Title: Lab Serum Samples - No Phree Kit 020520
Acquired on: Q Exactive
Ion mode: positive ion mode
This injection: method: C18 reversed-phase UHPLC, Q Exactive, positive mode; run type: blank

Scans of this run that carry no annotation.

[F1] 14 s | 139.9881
#1 57.936(16)
#2 58.934(4)
#3 74.097(8)
#4 98.962(9)
#5 116.972(100)
#6 117.970(15)
#7 139.989(6)

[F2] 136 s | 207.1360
#1 84.960(19)
#2 115.965(100)
#3 116.974(5)
#4 133.975(34)
#5 143.997(6)
#6 165.114(6)
#7 165.991(6)
#8 184.002(12)
#9 207.137(6)

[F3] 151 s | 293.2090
#1 151.177(7)
#2 233.792(5)
#3 293.209(100)

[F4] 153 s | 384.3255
#1 57.071(6)
#2 66.987(4)
#3 86.097(13)
#4 95.087(4)
#5 125.000(7)
#6 184.074(100)
#7 221.994(5)
#8 262.253(23)
#9 263.256(11)
#10 264.270(26)

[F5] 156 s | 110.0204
#1 77.999(13)
#2 87.005(100)
#3 88.005(14)
#4 96.010(11)
#5 97.010(7)

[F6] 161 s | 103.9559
#1 60.082(6)
#2 62.930(100)

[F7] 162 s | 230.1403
#1 140.097(4)
#2 148.087(14)
#3 218.145(5)
#4 230.141(100)

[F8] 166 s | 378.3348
#1 71.056(3)
#2 75.044(3)
#3 95.960(4)
#4 275.836(4)
#5 280.247(4)
#6 297.860(4)
#7 378.335(100)

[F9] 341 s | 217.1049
#1 55.941(5)
#2 55.964(6)
#3 81.045(6)
#4 110.072(7)
#5 110.978(6)
#6 122.072(11)
#7 134.072(19)
#8 135.067(8)
#9 136.074(6)
#10 136.087(11)
#11 148.086(8)
#12 159.066(6)
#13 175.098(20)
#14 176.093(21)
#15 177.101(9)
#16 217.105(100)

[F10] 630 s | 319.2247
#1 144.066(6)
#2 205.071(6)
#3 272.328(6)
#4 319.224(100)

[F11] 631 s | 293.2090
#1 106.943(3)
#2 109.102(5)
#3 158.177(4)
#4 293.209(100)

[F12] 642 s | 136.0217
#1 67.055(3)
#2 71.984(2)
#3 81.071(3)
#4 91.055(2)
#5 93.070(2)
#6 95.086(4)
#7 104.114(2)
#8 107.086(2)
#9 109.102(4)
#10 121.089(3)
#11 136.022(100)

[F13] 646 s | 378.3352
#1 120.160(6)
#2 137.976(4)
#3 312.295(5)
#4 378.335(100)

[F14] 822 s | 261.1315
#1 52.049(4)
#2 109.999(4)
#3 202.150(5)
#4 261.132(100)

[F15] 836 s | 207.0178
#1 115.965(100)
#2 116.973(5)
#3 133.975(32)
#4 165.991(7)
#5 184.002(11)

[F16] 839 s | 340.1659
#1 144.996(17)
#2 159.012(21)
#3 171.012(16)
#4 172.991(19)
#5 173.028(17)
#6 174.990(23)
#7 176.985(43)
#8 183.048(14)
#9 185.011(16)
#10 187.007(35)
#11 189.005(37)
#12 191.001(100)
#13 192.005(15)
#14 193.000(15)
#15 201.023(19)
#16 203.022(14)
#17 205.017(34)
#18 213.022(15)
#19 227.038(29)
#20 228.041(16)
#21 241.054(18)
#22 340.167(14)

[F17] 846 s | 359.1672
#1 72.938(6)
#2 90.948(6)
#3 108.959(5)
#4 117.960(5)
#5 137.126(5)
#6 146.990(8)
#7 165.000(7)
#8 166.979(5)
#9 168.995(7)
#10 175.021(6)
#11 189.037(5)
#12 192.995(7)
#13 209.027(5)
#14 211.005(6)
#15 213.037(6)
#16 220.158(5)
#17 308.811(10)
#18 311.792(5)
#19 319.194(10)
#20 337.205(9)
#21 357.150(15)
#22 359.167(100)

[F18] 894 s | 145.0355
#1 62.930(6)
#2 84.960(10)
#3 97.008(7)
#4 103.956(4)
#5 121.967(27)
#6 122.020(100)

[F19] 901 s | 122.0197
#1 53.940(1)
#2 60.987(2)
#3 62.930(3)
#4 72.938(2)
#5 78.998(5)
#6 80.931(1)
#7 80.993(1)
#8 84.961(2)
#9 97.008(21)
#10 99.004(5)
#11 100.025(1)
#12 104.009(2)
#13 116.966(1)
#14 120.024(1)
#15 122.020(100)
